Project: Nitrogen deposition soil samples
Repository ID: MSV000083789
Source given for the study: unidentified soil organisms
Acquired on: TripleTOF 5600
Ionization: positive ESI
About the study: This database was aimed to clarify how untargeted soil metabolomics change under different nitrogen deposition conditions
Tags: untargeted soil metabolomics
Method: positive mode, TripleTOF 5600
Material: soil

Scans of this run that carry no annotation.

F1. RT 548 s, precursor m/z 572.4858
ions <- data.frame(mz = c(60.052, 85.104, 121.065, 133.101, 205.198, 233.191, 254.220, 264.259, 264.271, 265.251, 270.283, 278.214, 282.281, 296.221, 300.291, 313.271, 318.299, 332.231, 411.308, 479.376, 518.447, 518.478, 519.454, 536.457, 536.477, 537.384, 537.426, 554.476, 555.414, 572.486),
  intensity = c(3, 6, 4, 3, 3, 4, 7, 7, 16, 6, 3, 9, 8, 3, 11, 4, 3, 2, 4, 4, 5, 4, 5, 24, 33, 8, 5, 100, 11, 51))

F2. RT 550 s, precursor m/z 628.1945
ions <- data.frame(mz = c(73.047, 145.030, 147.068, 175.148, 177.057, 207.027, 223.066, 267.001, 277.211, 279.227, 281.050, 297.088, 297.241, 311.255, 341.011, 341.019, 355.071, 371.103, 429.058, 429.089, 445.115, 575.466, 593.464),
  intensity = c(11, 7, 4, 5, 16, 14, 17, 37, 4, 5, 23, 14, 2, 3, 7, 11, 100, 54, 4, 5, 21, 14, 8))

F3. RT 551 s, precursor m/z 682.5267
ions <- data.frame(mz = c(100.111, 364.357, 365.358, 381.384, 382.387, 646.632, 664.642),
  intensity = c(4, 4, 6, 14, 25, 100, 24))

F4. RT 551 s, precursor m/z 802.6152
ions <- data.frame(mz = c(100.117, 101.114, 102.129, 109.103, 171.101, 239.176, 291.200, 307.192, 325.216, 364.362, 365.357, 365.370, 367.290, 381.383, 382.389, 384.329, 385.333, 401.355, 402.351, 409.344, 463.380, 646.615, 646.649, 667.593, 667.604, 684.586, 685.617, 701.635, 702.622, 703.628, 756.532, 757.522, 767.573, 784.550),
  intensity = c(6, 7, 82, 5, 6, 5, 8, 21, 8, 38, 8, 30, 3, 100, 80, 17, 26, 21, 3, 6, 13, 89, 37, 8, 38, 15, 29, 51, 16, 35, 6, 28, 31, 21))

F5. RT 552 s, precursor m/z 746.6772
ions <- data.frame(mz = c(355.298, 367.299, 384.326, 401.353, 665.598, 683.609, 701.618, 723.596),
  intensity = c(4, 3, 34, 34, 100, 18, 47, 49))

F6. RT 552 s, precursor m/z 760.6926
ions <- data.frame(mz = c(355.297, 367.295, 384.328, 401.353, 665.594, 683.603, 683.643, 701.577, 701.617, 760.701),
  intensity = c(4, 3, 43, 34, 100, 12, 3, 4, 52, 5))

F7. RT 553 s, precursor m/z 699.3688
ions <- data.frame(mz = c(97.104, 105.070, 119.087, 122.100, 131.083, 145.102, 159.112, 227.120, 306.240, 313.255, 314.278, 382.305, 382.323, 384.328, 399.336, 400.308, 400.331, 401.349, 417.352, 491.376, 492.390, 627.558, 646.491, 646.639, 663.580, 663.645, 664.469, 664.506, 681.447, 681.507, 681.538, 681.587, 682.440, 682.526),
  intensity = c(2, 4, 4, 3, 3, 4, 2, 2, 4, 4, 2, 10, 2, 30, 18, 5, 2, 20, 9, 3, 2, 2, 5, 3, 100, 6, 3, 7, 5, 3, 4, 62, 3, 6))

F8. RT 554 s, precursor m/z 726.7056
ions <- data.frame(mz = c(100.112, 364.356, 381.383, 645.628, 663.638, 681.647),
  intensity = c(4, 12, 40, 100, 25, 67))

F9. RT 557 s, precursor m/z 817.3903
ions <- data.frame(mz = c(646.643, 649.391, 682.662, 746.558, 764.538, 767.347, 785.343, 799.535, 799.582, 800.541, 817.387),
  intensity = c(1, 38, 1, 1, 1, 1, 1, 2, 1, 1, 100))

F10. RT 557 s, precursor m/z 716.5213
ions <- data.frame(mz = c(83.049, 119.086, 119.096, 133.065, 147.081, 175.112, 179.114, 181.080, 284.298, 285.287, 291.194, 310.308, 399.350, 401.359, 407.283, 407.318, 415.363, 431.221, 432.373, 433.259, 433.307, 433.334, 433.367, 627.472, 663.566, 663.596, 680.526, 680.581, 681.445, 681.499, 681.547, 681.584, 699.354, 699.563, 699.594, 716.514),
  intensity = c(8, 16, 9, 27, 27, 7, 29, 44, 88, 9, 23, 53, 27, 17, 28, 17, 56, 40, 17, 46, 100, 17, 23, 28, 57, 78, 14, 36, 7, 50, 36, 14, 54, 15, 47, 59))

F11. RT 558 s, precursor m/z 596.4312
ions <- data.frame(mz = c(83.087, 275.277, 284.294, 285.298, 286.301, 287.304, 293.284, 295.292, 310.312, 311.316, 312.318, 313.320),
  intensity = c(2, 3, 100, 25, 27, 7, 2, 3, 12, 12, 13, 6))

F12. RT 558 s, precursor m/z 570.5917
ions <- data.frame(mz = c(284.296, 285.298, 286.302, 287.303),
  intensity = c(29, 63, 100, 32))

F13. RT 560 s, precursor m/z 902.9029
ions <- data.frame(mz = c(275.271, 284.295, 293.285, 310.311, 332.291, 593.594, 619.614),
  intensity = c(3, 40, 6, 100, 2, 27, 22))

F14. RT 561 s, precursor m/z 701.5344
ions <- data.frame(mz = c(105.070, 117.070, 131.086, 284.294, 355.300, 367.301, 384.326, 401.353, 665.596, 666.587, 666.609, 683.609),
  intensity = c(4, 3, 4, 7, 11, 5, 55, 50, 100, 4, 4, 22))

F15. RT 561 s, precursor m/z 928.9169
ions <- data.frame(mz = c(81.070, 83.086, 95.087, 97.101, 109.100, 111.116, 114.091, 121.101, 123.116, 135.116, 139.110, 149.132, 163.148, 205.197, 275.270, 293.290, 310.310, 619.477, 619.613),
  intensity = c(2, 2, 3, 5, 3, 3, 3, 4, 2, 3, 2, 4, 2, 2, 10, 13, 100, 2, 39))

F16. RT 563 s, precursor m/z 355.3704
ions <- data.frame(mz = c(46.068, 71.049, 79.057, 81.076, 91.054, 92.059, 97.106, 117.070, 131.082, 310.322),
  intensity = c(100, 18, 15, 10, 5, 16, 32, 24, 6, 48))

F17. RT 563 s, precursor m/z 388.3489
ions <- data.frame(mz = c(43.056, 55.056, 57.070, 71.085, 83.051, 94.067, 95.087, 101.061, 111.043, 129.054, 147.065, 164.083, 241.174, 266.999, 285.294, 304.263, 346.306, 355.071, 356.072),
  intensity = c(4, 3, 2, 6, 3, 24, 4, 28, 27, 49, 15, 5, 3, 11, 5, 100, 72, 12, 7))

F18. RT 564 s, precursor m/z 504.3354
ions <- data.frame(mz = c(81.066, 95.085, 107.087, 116.968, 121.102, 133.061, 134.982, 152.995, 191.181, 195.034, 195.132, 266.185, 284.291, 319.112, 375.170, 463.359, 469.359, 469.402, 486.438),
  intensity = c(3, 3, 2, 9, 3, 3, 3, 4, 6, 100, 7, 6, 7, 4, 6, 6, 6, 6, 4))

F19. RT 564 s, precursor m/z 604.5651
ions <- data.frame(mz = c(69.071, 97.103, 114.091, 135.118, 149.132, 163.147, 177.128, 205.199, 207.101, 219.207, 263.163, 275.277, 293.285, 310.310),
  intensity = c(2, 3, 2, 3, 2, 2, 5, 2, 3, 3, 4, 13, 14, 100))

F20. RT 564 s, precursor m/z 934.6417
ions <- data.frame(mz = c(219.176, 415.174, 415.196, 471.239, 527.303, 563.229, 581.208, 581.235, 581.271, 583.346, 583.373, 607.431, 619.288, 625.425, 637.292, 637.341, 639.399, 639.432, 675.350, 675.382, 693.365, 731.406, 731.430, 731.455, 749.424, 749.458, 787.479, 805.443, 805.478, 805.495, 843.506, 843.546, 861.511, 861.571, 899.612, 934.637),
  intensity = c(4, 19, 3, 34, 47, 16, 3, 16, 4, 3, 4, 4, 14, 2, 25, 2, 3, 4, 17, 6, 35, 21, 10, 2, 57, 9, 5, 2, 10, 10, 2, 2, 3, 5, 5, 100))

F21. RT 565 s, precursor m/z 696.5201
ions <- data.frame(mz = c(100.114, 107.052, 109.100, 131.050, 133.065, 181.087, 207.099, 263.163, 275.274, 293.288, 310.311, 364.352, 365.360, 365.377, 381.380, 381.399, 382.389, 387.319, 393.335, 393.364, 395.390, 413.331, 421.356, 646.590, 646.625, 646.691, 660.568, 660.639, 660.660, 661.469, 661.518, 661.545, 678.564, 678.653, 682.643, 696.523),
  intensity = c(7, 10, 6, 6, 6, 5, 5, 7, 11, 9, 52, 25, 34, 15, 64, 24, 100, 19, 7, 8, 13, 9, 9, 14, 97, 11, 16, 22, 19, 9, 7, 5, 9, 30, 12, 12))

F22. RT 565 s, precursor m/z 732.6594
ions <- data.frame(mz = c(105.068, 173.131, 267.202, 310.314, 384.301, 384.326, 398.332, 398.353, 401.354, 405.378, 415.374, 423.282, 423.320, 423.336, 665.603, 679.611, 697.541, 697.636, 701.622, 714.529, 715.619, 732.657),
  intensity = c(6, 5, 7, 21, 12, 21, 6, 15, 8, 8, 23, 2, 21, 37, 35, 100, 32, 13, 8, 3, 19, 19))

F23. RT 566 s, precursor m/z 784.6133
ions <- data.frame(mz = c(97.104, 105.072, 119.085, 121.064, 133.065, 135.119, 145.069, 157.103, 161.127, 163.080, 163.146, 177.158, 193.099, 251.108, 275.277, 289.109, 293.282, 295.126, 297.253, 307.132, 310.291, 310.313, 351.155, 403.381, 411.358, 423.364, 443.329, 475.334, 475.355, 475.370, 665.594, 731.564, 749.533, 766.569, 767.557, 767.585),
  intensity = c(6, 7, 7, 5, 4, 14, 16, 6, 15, 28, 8, 6, 3, 5, 18, 8, 43, 5, 11, 17, 8, 100, 12, 13, 24, 39, 10, 21, 19, 10, 51, 21, 17, 22, 4, 4))

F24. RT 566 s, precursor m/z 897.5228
ions <- data.frame(mz = c(171.120, 189.127, 207.133, 225.150, 310.303, 447.309, 465.326, 681.477, 699.479, 800.450, 844.469, 862.440, 862.469, 862.494, 862.548, 879.485, 897.533),
  intensity = c(4, 6, 4, 3, 11, 9, 14, 8, 8, 6, 22, 14, 100, 90, 16, 3, 32))

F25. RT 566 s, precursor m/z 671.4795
ions <- data.frame(mz = c(95.085, 109.103, 188.155, 311.314, 319.222, 319.284, 362.278, 375.256, 427.351, 618.511, 653.432, 653.495, 653.544, 671.482),
  intensity = c(3, 1, 4, 1, 1, 3, 4, 4, 2, 6, 8, 2, 19, 100))

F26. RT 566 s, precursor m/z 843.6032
ions <- data.frame(mz = c(86.097, 117.032, 177.055, 178.056, 295.320, 381.279, 411.277, 419.352, 419.380, 447.357, 485.383, 498.432, 516.380, 533.383, 534.349, 534.373, 534.398, 578.451, 671.465, 723.601, 747.529, 783.568, 790.626, 807.641, 808.524),
  intensity = c(4, 4, 100, 25, 7, 8, 8, 16, 20, 17, 9, 4, 9, 60, 5, 11, 67, 10, 15, 43, 16, 22, 22, 6, 17))

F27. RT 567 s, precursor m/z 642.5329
ions <- data.frame(mz = c(93.073, 95.086, 135.117, 149.132, 201.156, 213.173, 259.208, 277.183, 279.238, 284.290, 295.185, 311.268, 312.317, 313.274, 327.256, 332.293, 333.246, 333.296, 339.294, 349.237, 589.441, 589.472, 589.508, 607.430, 607.490, 625.419, 625.455),
  intensity = c(2, 3, 2, 2, 2, 3, 2, 25, 3, 4, 5, 4, 4, 7, 3, 97, 6, 100, 6, 5, 6, 9, 4, 7, 5, 4, 3))

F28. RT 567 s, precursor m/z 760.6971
ions <- data.frame(mz = c(310.301, 332.299, 355.281, 384.325, 401.354, 415.356, 433.396, 433.418, 451.398, 451.424, 580.484, 665.592, 683.596, 683.625, 701.609, 701.638, 725.513, 725.605, 742.606),
  intensity = c(3, 3, 4, 30, 25, 4, 5, 3, 4, 3, 3, 100, 11, 9, 42, 10, 6, 2, 2))

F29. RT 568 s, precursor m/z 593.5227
ions <- data.frame(mz = c(69.070, 71.086, 81.069, 83.086, 93.072, 109.106, 121.099, 128.106, 128.147, 149.135, 158.152, 170.159, 193.191, 200.164, 207.029, 245.225, 263.237, 275.272, 279.229, 281.034, 283.278, 284.293, 293.273, 293.293, 294.287, 310.312, 311.303, 311.321, 312.324, 413.380, 540.438, 575.408, 575.419, 576.519),
  intensity = c(2, 2, 5, 7, 3, 2, 7, 3, 2, 2, 2, 3, 2, 8, 4, 2, 3, 11, 6, 3, 8, 100, 2, 4, 4, 39, 6, 3, 4, 4, 2, 5, 3, 2))

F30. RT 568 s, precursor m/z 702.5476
ions <- data.frame(mz = c(105.070, 355.298, 356.301, 384.325, 385.328, 401.352, 402.355, 666.597, 667.604, 684.609),
  intensity = c(2, 4, 3, 12, 74, 5, 39, 100, 11, 22))

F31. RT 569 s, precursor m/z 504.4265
ions <- data.frame(mz = c(71.087, 81.070, 83.088, 95.088, 107.092, 116.965, 121.101, 137.095, 148.042, 149.133, 195.037, 345.307, 363.309, 395.356, 409.310, 437.353, 455.376, 469.396, 487.303),
  intensity = c(2, 2, 7, 5, 5, 10, 2, 3, 7, 5, 44, 9, 7, 12, 10, 25, 13, 100, 6))

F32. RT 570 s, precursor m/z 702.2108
ions <- data.frame(mz = c(105.070, 131.085, 223.065, 266.998, 281.050, 341.016, 355.070, 355.300, 356.302, 371.101, 384.325, 385.329, 401.353, 402.355, 429.089, 445.118, 665.595, 666.599, 667.613, 684.611),
  intensity = c(2, 2, 3, 4, 5, 6, 12, 3, 3, 8, 22, 37, 7, 29, 7, 5, 11, 100, 5, 21))

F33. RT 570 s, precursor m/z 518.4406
ions <- data.frame(mz = c(67.057, 71.087, 80.049, 95.086, 97.068, 123.111, 297.285, 361.198, 391.353, 409.369, 465.381, 465.397, 465.417, 483.377, 483.413, 501.345),
  intensity = c(2, 11, 4, 5, 11, 3, 32, 26, 79, 5, 46, 9, 35, 36, 100, 6))

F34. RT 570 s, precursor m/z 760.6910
ions <- data.frame(mz = c(105.071, 355.296, 367.303, 384.326, 384.354, 401.353, 665.601, 683.587, 683.618, 683.649, 701.598, 701.624, 725.501, 729.668, 760.685),
  intensity = c(4, 3, 4, 42, 2, 30, 100, 5, 13, 6, 24, 33, 6, 3, 4))

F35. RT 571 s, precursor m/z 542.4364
ions <- data.frame(mz = c(69.069, 71.090, 80.052, 81.070, 89.061, 95.086, 101.060, 109.099, 119.089, 121.103, 133.080, 145.103, 149.132, 177.115, 195.131, 269.174, 313.278, 353.301, 371.244, 463.364, 463.409, 507.406, 507.481, 524.511, 525.404),
  intensity = c(2, 2, 6, 4, 4, 6, 8, 6, 3, 12, 16, 5, 3, 6, 6, 28, 65, 52, 25, 9, 3, 100, 24, 19, 62))

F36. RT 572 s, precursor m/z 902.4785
ions <- data.frame(mz = c(120.080, 189.100, 306.158, 460.330, 507.405, 512.388, 515.268, 540.260, 572.265, 572.302, 607.386, 670.308, 687.315, 687.345, 719.338, 719.363, 870.419, 870.445, 870.478, 884.506, 884.682, 885.706, 902.474),
  intensity = c(3, 5, 2, 36, 4, 3, 3, 100, 7, 6, 3, 4, 24, 3, 8, 3, 5, 21, 9, 5, 6, 4, 42))

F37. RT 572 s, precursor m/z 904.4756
ions <- data.frame(mz = c(120.083, 133.085, 157.079, 331.200, 388.235, 460.340, 461.338, 492.364, 515.260, 531.430, 540.260, 541.256, 542.257, 543.268, 574.296, 607.397, 672.311, 689.326, 721.366, 872.421, 872.448, 872.479, 886.452, 886.517, 887.573, 887.655, 904.471),
  intensity = c(4, 3, 4, 6, 2, 36, 2, 3, 7, 3, 5, 9, 100, 3, 12, 14, 4, 44, 2, 8, 13, 11, 6, 3, 3, 4, 33))

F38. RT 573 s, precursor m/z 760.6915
ions <- data.frame(mz = c(131.085, 367.299, 384.326, 401.351, 665.470, 665.594, 683.611, 701.614, 760.682),
  intensity = c(2, 4, 29, 29, 2, 100, 29, 53, 12))

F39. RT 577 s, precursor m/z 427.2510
ions <- data.frame(mz = c(83.089, 93.070, 95.086, 97.101, 121.106, 135.082, 135.118, 162.972, 164.986, 173.137, 179.002, 180.981, 194.997, 199.152, 247.065, 261.083, 263.057, 329.144, 409.340, 427.256),
  intensity = c(7, 4, 4, 2, 2, 2, 3, 3, 65, 5, 100, 4, 4, 3, 30, 19, 7, 12, 8, 63))

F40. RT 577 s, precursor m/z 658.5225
ions <- data.frame(mz = c(69.074, 85.104, 95.088, 105.071, 119.083, 131.046, 133.103, 146.108, 179.006, 189.124, 191.144, 195.103, 293.210, 313.275, 358.324, 359.182, 375.337, 376.338, 401.360, 402.350, 429.372, 563.434, 587.442, 604.534, 623.438, 623.489, 623.505, 640.468, 640.501, 640.533, 640.566, 640.593, 640.620, 641.475, 641.606),
  intensity = c(8, 26, 23, 21, 15, 21, 11, 11, 19, 26, 6, 6, 16, 90, 26, 9, 36, 9, 28, 37, 39, 33, 11, 11, 23, 35, 17, 35, 35, 35, 82, 100, 24, 82, 35))
